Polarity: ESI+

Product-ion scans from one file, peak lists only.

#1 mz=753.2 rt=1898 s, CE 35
# above 15% of base peak
734.8 740.6
# below 15%
258.0 387.3 599.3 687.6 708.6 736.5 738.0 742.8

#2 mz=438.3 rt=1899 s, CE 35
# above 15% of base peak
310.4 311.1 329.1 346.1 394.0 420.2 421.2 426.3 429.3 437.9

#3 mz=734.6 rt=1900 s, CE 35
# above 15% of base peak
258.1 387.4 482.3 500.3 581.4 599.4 671.2 714.7 716.6 722.4

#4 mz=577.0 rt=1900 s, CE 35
# above 15% of base peak
317.3 452.9 515.3 515.9
# below 15%
395.4 435.6 444.3 506.6 559.3 568.0

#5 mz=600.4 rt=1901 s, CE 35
# above 15% of base peak
275.2 413.3 473.0 531.3 542.3 582.2 583.1 588.1 590.9 591.7

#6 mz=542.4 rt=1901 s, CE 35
# above 15% of base peak
317.2 329.3 427.5 468.2 476.8 477.6 524.6 525.6 530.0 533.6

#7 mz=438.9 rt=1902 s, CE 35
# above 15% of base peak
311.1 329.2 346.9 383.0 420.2 421.3 424.2 429.4 430.0 438.8

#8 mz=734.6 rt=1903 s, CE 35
# above 15% of base peak
258.1 387.3 482.3 500.3 581.4 599.5 671.1 714.7 716.6 722.6

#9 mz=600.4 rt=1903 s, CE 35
# above 15% of base peak
472.9 556.9 559.1 581.8 582.5 587.9 591.1 592.0
# below 15%
409.6 583.1

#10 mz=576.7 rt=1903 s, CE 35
# above 15% of base peak
434.8 435.5 452.9 470.8 515.7 558.2 559.2 564.4 567.2 568.2

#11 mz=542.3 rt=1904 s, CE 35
# above 15% of base peak
204.2 317.3 329.2 427.3 476.8 524.2 525.0 525.8 530.1 533.5

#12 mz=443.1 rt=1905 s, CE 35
# above 15% of base peak
307.0 352.6 379.8 383.8 399.1 425.3 430.9 433.5 436.7 442.7

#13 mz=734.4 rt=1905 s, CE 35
# above 15% of base peak
258.2 387.2 454.5 500.4 581.4 599.5 671.2 714.6 716.7 722.2

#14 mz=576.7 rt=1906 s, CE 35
# above 15% of base peak
435.1 436.0 471.3 502.0 515.9 558.4 566.8 567.6
# below 15%
559.3 568.6

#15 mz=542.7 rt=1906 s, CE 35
# above 15% of base peak
204.1 317.3 427.2 428.1 477.1 524.8 525.5 530.4 533.7 534.4

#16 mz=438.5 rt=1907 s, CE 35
# above 15% of base peak
311.1 329.0 346.0 364.1 393.2 418.0 420.1 421.2 429.1 429.7

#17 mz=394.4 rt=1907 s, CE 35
# above 15% of base peak
257.2 319.9 338.9 349.0 349.9 350.9 366.7 376.1 377.1 384.9

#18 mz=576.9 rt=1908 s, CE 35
# above 15% of base peak
452.9 515.7
# below 15%
204.2 317.3 395.2 435.7 444.2 559.1 567.4 568.2

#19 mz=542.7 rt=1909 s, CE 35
# above 15% of base peak
329.2 427.5 450.7 468.2 477.0 478.1 525.3 525.9 533.7 534.3

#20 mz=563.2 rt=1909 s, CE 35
# above 15% of base peak
501.6 545.2 553.7 554.6
# below 15%
317.3 395.2 452.9 492.7 544.5 550.7

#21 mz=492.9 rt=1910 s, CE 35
# above 15% of base peak
365.9 428.1 435.7 474.2 475.2 476.1 480.5 483.6 484.4 492.9

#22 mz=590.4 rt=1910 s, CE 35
# above 15% of base peak
525.8 546.0 547.6 572.1 573.2 576.2 578.4 581.1 582.0
# below 15%
515.3

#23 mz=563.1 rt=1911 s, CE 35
# above 15% of base peak
501.7 545.2 553.7 554.6
# below 15%
452.8 489.6 498.5 504.8 521.2 544.4

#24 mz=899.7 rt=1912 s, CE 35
# above 15% of base peak
838.0
# below 15%
659.3 677.4 690.5 701.1 815.1 818.3 829.2 881.2 881.8

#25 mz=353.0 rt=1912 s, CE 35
# above 15% of base peak
224.7 225.9 249.1 263.1 275.1 291.1 296.9 308.8 334.9 344.5

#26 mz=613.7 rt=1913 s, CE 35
# above 15% of base peak
357.2 486.4 541.0 545.0 569.2 571.5 595.9 601.3 604.2 605.0

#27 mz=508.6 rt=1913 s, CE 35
# above 15% of base peak
465.0 490.0 491.1 499.7 508.6
# below 15%
381.0 435.1 445.0 451.1 464.0

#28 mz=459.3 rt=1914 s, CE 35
# above 15% of base peak
331.0 337.1 384.2 386.1 395.4 402.1 415.6 441.3 442.6 450.0

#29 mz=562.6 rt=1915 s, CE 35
# above 15% of base peak
544.2 545.1 553.2 553.9
# below 15%
447.1 498.1 504.2 520.7 521.5 550.1

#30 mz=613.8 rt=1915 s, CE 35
# above 15% of base peak
486.1 541.0 550.3 552.3 554.7 572.4 596.1 597.9 601.9 604.5

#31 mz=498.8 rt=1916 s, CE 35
# above 15% of base peak
480.3 481.2 489.7 490.5
# below 15%
370.8 424.0 453.7 455.0 488.8 499.0

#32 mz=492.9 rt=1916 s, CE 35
# above 15% of base peak
429.0 431.2 435.4 448.0 472.8 474.2 475.1 476.0 483.2 484.3

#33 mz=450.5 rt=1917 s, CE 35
# above 15% of base peak
247.2 270.1 275.0 302.7 323.0 330.3 333.6 339.6 363.9 443.2

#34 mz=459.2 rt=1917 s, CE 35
# above 15% of base peak
274.0 384.9 399.3 402.1 403.8 415.0 441.3 450.1 450.9 459.0

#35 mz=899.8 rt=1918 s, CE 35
# above 15% of base peak
814.9 837.9
# below 15%
659.3 677.3 701.0 782.5 806.1 818.4 829.2 881.4

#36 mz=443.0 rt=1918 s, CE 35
# above 15% of base peak
315.7 352.6 379.1 424.4 425.1 427.3 430.7 433.6 434.4 436.6

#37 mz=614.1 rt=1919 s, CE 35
# above 15% of base peak
486.4 540.9 541.6 572.9 595.6 596.6 601.4 602.3 604.7 605.5

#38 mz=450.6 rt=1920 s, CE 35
# above 15% of base peak
247.1 270.1 275.1 302.7 330.1 333.6 339.6 363.9 395.8 443.4

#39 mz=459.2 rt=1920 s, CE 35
# above 15% of base peak
384.7 399.6 402.2 449.6 450.5 459.1
# below 15%
318.3 337.3 400.9 441.4

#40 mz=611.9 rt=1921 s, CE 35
# above 15% of base peak
484.9 566.8 567.7 568.7 593.4 594.2 595.2 600.2 602.7 603.4

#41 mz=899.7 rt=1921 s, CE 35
# above 15% of base peak
677.3 814.9 838.1
# below 15%
659.4 700.9 782.5 789.3 818.5 881.2 881.8

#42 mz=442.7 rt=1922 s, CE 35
# above 15% of base peak
275.1 314.9 422.0 424.0 425.0 427.1 430.8 433.3 434.1 436.6

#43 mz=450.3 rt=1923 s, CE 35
# above 15% of base peak
247.1 270.1 275.0 302.7 322.1 323.1 333.5 339.6 363.7 443.2

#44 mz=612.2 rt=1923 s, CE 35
# above 15% of base peak
357.2 484.8 555.5 569.0 593.6 594.4 595.2 600.1 602.8 603.8

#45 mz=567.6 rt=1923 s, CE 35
# above 15% of base peak
509.5 549.0 550.1 555.1 558.2 559.0
# below 15%
454.7 475.1 493.2 556.0

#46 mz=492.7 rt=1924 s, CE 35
# above 15% of base peak
420.6 435.4 449.0 464.8 474.3 475.2 475.9 483.3 484.1 492.9

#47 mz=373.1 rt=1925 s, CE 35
# above 15% of base peak
243.0 246.0 247.0 260.4 316.9 328.9 329.9 355.0 362.7 363.8

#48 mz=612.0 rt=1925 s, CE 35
# above 15% of base peak
355.1 356.1 357.0 471.3 485.0 568.6 592.2 594.2 599.6 603.2

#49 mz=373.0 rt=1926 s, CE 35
# above 15% of base peak
243.0 246.0 247.0 328.9 329.8 346.9 355.1 362.8 363.7 372.8

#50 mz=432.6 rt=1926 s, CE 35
# above 15% of base peak
361.0 387.9 388.8 414.0 415.3 423.1
# below 15%
305.0 360.1 372.0 423.7

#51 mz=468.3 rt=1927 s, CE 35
# above 15% of base peak
341.0 393.9 404.3 449.7 451.1 453.1 456.8 459.1 459.9 462.0

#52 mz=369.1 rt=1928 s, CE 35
# above 15% of base peak
241.9 242.9 310.8 311.8 325.0 341.8 351.2 352.2 360.0 368.9

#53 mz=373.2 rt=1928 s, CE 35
# above 15% of base peak
243.1 246.0 247.0 328.9 329.9 344.7 355.0 356.1 364.0 372.8

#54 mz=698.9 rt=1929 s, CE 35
# above 15% of base peak
570.5 625.6 637.5 654.3 655.5 680.1 680.9 683.7 686.2 689.3

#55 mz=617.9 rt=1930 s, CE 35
# above 15% of base peak
526.7 540.4 549.4 550.0 558.5 599.4 600.4 605.9 608.2 609.0

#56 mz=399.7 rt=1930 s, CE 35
# above 15% of base peak
214.8 337.2 354.9 356.0 381.1 382.2 390.3 391.2 393.9 399.9

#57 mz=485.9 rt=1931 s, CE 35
# above 15% of base peak
302.2 351.0 428.5 441.4 467.1 468.2 473.3 476.3 477.0 486.0

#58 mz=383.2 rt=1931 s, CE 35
# above 15% of base peak
124.9 233.0 275.0 277.2 294.9 338.0 339.1 354.9 365.0 374.5

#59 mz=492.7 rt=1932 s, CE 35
# above 15% of base peak
372.3 420.1 430.5 432.9 435.5 448.1 474.4 475.5 483.6 484.3

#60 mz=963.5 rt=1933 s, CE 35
# above 15% of base peak
411.3 705.5 714.6 758.1 792.6 801.7 889.7 945.2
# below 15%
706.5 851.0
